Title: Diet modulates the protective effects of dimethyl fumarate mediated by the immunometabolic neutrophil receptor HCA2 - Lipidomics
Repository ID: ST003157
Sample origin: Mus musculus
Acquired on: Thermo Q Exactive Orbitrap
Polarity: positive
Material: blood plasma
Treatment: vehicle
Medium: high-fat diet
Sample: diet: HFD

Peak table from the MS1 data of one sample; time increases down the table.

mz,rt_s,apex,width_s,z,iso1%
850.6668,882,1.1e7,24,1,56
774.6362,882,1.1e7,27,1,50
872.6496,882,1.8e6,17,1,75
794.6416,882,1.6e6,40,-,-
1004.7664,882,2.1e5,21,1,64
846.6322,885,1.0e7,22,1,48
1456.2021,885,7.5e6,9,1,98
971.6399,885,2.7e6,25,-,-
802.5726,885,2.2e6,12,1,51
828.6428,885,2.1e6,19,1,52
796.6180,885,1.8e6,21,1,45
920.6430,885,1.5e6,22,1,58
1637.2260,885,9.5e5,12,-,-
893.6818,885,4.9e5,12,-,-
820.6186,885,4.6e5,22,-,-
903.6523,887,1.1e7,22,1,51
1593.2642,887,3.6e6,12,1,86
798.6368,887,2.8e6,19,-,-
1659.3094,887,2.1e6,13,1,93
776.5906,887,1.6e6,19,1,45
913.6085,887,1.6e6,19,1,76
1615.2464,887,1.4e6,12,1,89
835.5990,887,1.0e6,22,-,-
1639.2373,887,7.6e5,25,-,-
1619.2785,887,4.6e5,22,-,-
706.5725,887,4.3e5,12,-,-
876.6820,891,1.1e7,16,1,63
1242.0023,891,6.0e6,13,2,165
962.7187,891,4.8e6,10,1,59
1578.6228,891,3.9e6,10,-,-
851.6364,891,3.0e6,16,1,55
744.6253,891,3.0e6,19,1,42
1275.9970,891,2.8e6,13,2,127
836.1648,891,2.3e6,13,-,-
1716.3291,891,2.3e6,13,1,107
1649.8469,891,2.1e6,13,-,-
1637.3279,891,2.0e6,13,1,117
2299.5959,891,2.0e6,10,-,-
1577.6186,891,1.6e6,13,-,-
1590.1168,891,1.3e6,13,-,-
795.6746,891,1.2e6,16,1,65
1682.8378,891,1.2e6,13,-,-
1643.2827,891,9.8e5,13,-,-
872.7303,891,8.9e5,16,1,47
718.6084,891,7.4e5,19,-,-
870.1616,891,7.0e5,13,-,-
1633.2986,891,7.0e5,13,-,-
1309.9889,891,7.0e5,13,2,159
1285.4970,891,5.0e5,13,-,-
897.6340,891,4.1e5,13,-,-
985.6570,891,4.1e5,22,-,-
832.6175,891,3.8e5,12,-,-
961.6094,891,3.5e5,19,-,-
1568.2487,891,3.2e5,17,-,-
732.5885,893,3.0e6,17,1,42
1589.6146,893,1.8e6,10,-,-
1466.9070,893,1.6e6,16,1,82
1635.3218,893,1.3e6,16,1,63
591.5706,893,1.2e6,19,-,-
1182.2739,893,1.2e6,13,2,132
898.6655,893,1.1e6,25,1,75
917.6674,893,9.3e5,19,-,-
1284.9900,893,8.6e5,23,-,-
1528.8799,893,7.6e5,17,1,108
893.6226,893,5.6e5,25,-,-
1271.4832,893,5.4e5,13,1,90
766.6068,893,5.1e5,28,-,-
1545.2639,893,4.8e5,19,-,-
970.7232,893,4.5e5,16,-,-
988.6311,893,3.3e5,19,-,-
585.4291,898,3.1e6,13,-,-
431.3878,898,2.3e6,10,-,-
808.6207,898,2.1e6,17,-,-
429.3719,898,1.5e6,10,-,-
972.6435,898,1.4e6,28,1,34
1039.6273,898,1.3e6,28,1,47
1482.2180,898,1.1e6,10,-,-
667.6015,898,9.2e5,17,-,-
782.6492,898,8.3e5,13,-,-
1107.6152,898,5.3e5,25,-,-
838.6283,901,4.4e6,25,1,57
1625.2835,901,2.4e6,17,1,89
994.7243,901,1.5e6,10,1,57
669.5415,901,1.5e6,14,-,-
1603.3082,901,9.9e5,16,1,101
629.5491,901,7.4e5,14,-,-
1281.8409,901,5.2e5,19,1,86
665.5912,901,3.4e5,12,-,-
1622.3290,904,5.9e6,12,1,90
1599.2699,904,3.2e6,12,1,86
643.5268,904,3.1e6,15,1,51
1430.1861,904,2.6e6,19,1,104
880.6009,904,2.4e6,20,1,52
603.5339,904,2.2e6,12,-,-
1216.4923,904,1.6e6,9,-,-
1577.2840,904,1.3e6,12,1,118
819.6936,904,1.3e6,15,1,63
1600.3513,904,1.2e6,12,1,120
616.5634,904,7.9e5,15,1,37
1609.3003,904,7.5e5,15,1,109
